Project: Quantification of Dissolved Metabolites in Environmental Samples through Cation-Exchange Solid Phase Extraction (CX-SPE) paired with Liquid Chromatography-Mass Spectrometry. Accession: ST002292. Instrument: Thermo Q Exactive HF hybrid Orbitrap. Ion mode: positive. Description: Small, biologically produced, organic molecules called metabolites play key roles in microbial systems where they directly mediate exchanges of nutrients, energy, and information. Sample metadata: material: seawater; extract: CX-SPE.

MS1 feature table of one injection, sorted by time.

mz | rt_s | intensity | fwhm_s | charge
376.849 | 915 | 2.3e4 | 38 | -
198.124 | 915 | 2.0e4 | 76 | -
180.895 | 916 | 8.0e4 | 49 | -
250.051 | 916 | 5.0e4 | 64 | -
222.879 | 916 | 3.2e4 | 45 | -
360.868 | 916 | 2.6e4 | 40 | -
442.860 | 916 | 2.3e4 | 109 | -
376.008 | 917 | 4.2e4 | 42 | -
220.887 | 918 | 4.0e4 | 46 | -
256.059 | 918 | 3.1e4 | 83 | -
310.877 | 919 | 6.0e4 | 50 | -
420.877 | 919 | 2.2e4 | 108 | -
405.200 | 920 | 3.8e4 | 56 | -
286.859 | 921 | 2.2e4 | 39 | -
289.971 | 922 | 2.8e4 | 16 | -
292.036 | 922 | 1.8e4 | 85 | -
262.872 | 923 | 2.2e4 | 44 | -
149.060 | 924 | 1.9e4 | 601 | -
193.095 | 927 | 2.2e4 | 85 | -
108.081 | 927 | 1.7e4 | 201 | -
105.045 | 928 | 4.9e4 | 15 | -
315.986 | 929 | 2.2e4 | 12 | -
498.855 | 929 | 1.6e4 | 97 | -
212.033 | 930 | 6.8e4 | 384 | -
140.959 | 933 | 3.2e4 | 83 | -
250.892 | 935 | 3.0e4 | 65 | -
202.934 | 939 | 1.7e4 | 71 | -
292.876 | 943 | 1.9e4 | 59 | -
105.045 | 947 | 4.7e4 | 24 | -
240.919 | 953 | 1.6e4 | 75 | -
286.849 | 955 | 2.2e4 | 17 | -
112.062 | 956 | 4.7e4 | 16 | -
70.041 | 956 | 2.2e4 | 15 | -
106.066 | 956 | 1.7e4 | 22 | -
156.991 | 957 | 1.2e5 | 6 | -
113.108 | 957 | 7.1e4 | 6 | -
99.092 | 957 | 5.3e4 | 4 | -
102.067 | 957 | 4.7e4 | 4 | -
105.045 | 957 | 4.7e4 | 7 | -
130.098 | 957 | 4.2e4 | 7 | -
158.986 | 957 | 3.7e4 | 11 | -
115.964 | 957 | 3.5e4 | 11 | -
144.113 | 957 | 2.7e4 | 7 | -
61.062 | 963 | 5.2e4 | 585 | -
230.917 | 963 | 4.2e4 | 61 | -
105.045 | 964 | 4.5e4 | 8 | -
194.997 | 966 | 2.5e4 | 75 | -
186.953 | 967 | 2.3e4 | 72 | -
222.950 | 967 | 1.9e4 | 58 | -
208.934 | 968 | 3.9e4 | 57 | -
169.002 | 968 | 1.6e4 | 65 | -
200.968 | 969 | 2.2e4 | 64 | -
232.912 | 969 | 1.6e4 | 48 | -
210.930 | 970 | 1.9e4 | 65 | -
139.988 | 972 | 7.2e4 | 75 | -
105.045 | 972 | 4.1e4 | 5 | -
207.018 | 973 | 6.4e4 | 70 | -
141.983 | 973 | 2.7e4 | 59 | -
227.212 | 973 | 1.6e4 | 95 | -
193.002 | 977 | 6.5e4 | 74 | -
178.986 | 978 | 4.7e4 | 79 | -
214.984 | 978 | 3.1e4 | 67 | -
164.971 | 978 | 2.5e4 | 55 | -
180.982 | 978 | 2.1e4 | 57 | -
105.045 | 979 | 4.3e4 | 8 | -
165.991 | 979 | 1.6e4 | 59 | -
464.842 | 984 | 1.5e4 | 272 | -
209.013 | 985 | 2.5e4 | 59 | -
105.045 | 988 | 5.0e4 | 6 | -
105.045 | 995 | 3.9e4 | 10 | -
126.970 | 996 | 4.2e4 | 85 | -
243.937 | 996 | 1.8e4 | 101 | -
250.025 | 997 | 3.2e4 | 63 | -
254.980 | 997 | 1.9e4 | 66 | -
342.900 | 999 | 1.8e4 | 146 | -
232.998 | 1000 | 1.8e4 | 75 | -
105.045 | 1008 | 3.7e4 | 9 | -
87.092 | 1012 | 1.0e5 | 6 | -
133.097 | 1012 | 4.2e4 | 49 | -
105.045 | 1016 | 4.5e4 | 7 | -
322.910 | 1017 | 7.4e4 | 198 | -
266.915 | 1017 | 4.9e4 | 151 | -
304.900 | 1017 | 3.6e4 | 161 | -
252.138 | 1018 | 1.6e4 | 97 | -
300.928 | 1019 | 1.9e4 | 138 | -
396.917 | 1028 | 4.5e4 | 185 | -
344.892 | 1029 | 4.1e4 | 177 | -
176.140 | 1031 | 1.8e4 | 40 | -
401.888 | 1032 | 2.4e4 | 189 | -
105.045 | 1033 | 4.1e4 | 4 | -
184.889 | 1033 | 2.6e4 | 18 | -
391.961 | 1034 | 2.7e4 | 122 | -
180.109 | 1034 | 2.4e4 | 246 | -
244.933 | 1035 | 5.9e4 | 144 | -
504.862 | 1035 | 1.6e4 | 137 | -
400.888 | 1036 | 9.2e4 | 229 | -
105.045 | 1036 | 3.8e4 | 6 | -
526.844 | 1040 | 1.6e4 | 110 | -
99.092 | 1043 | 2.9e4 | 6 | -
105.045 | 1045 | 3.7e4 | 6 | -
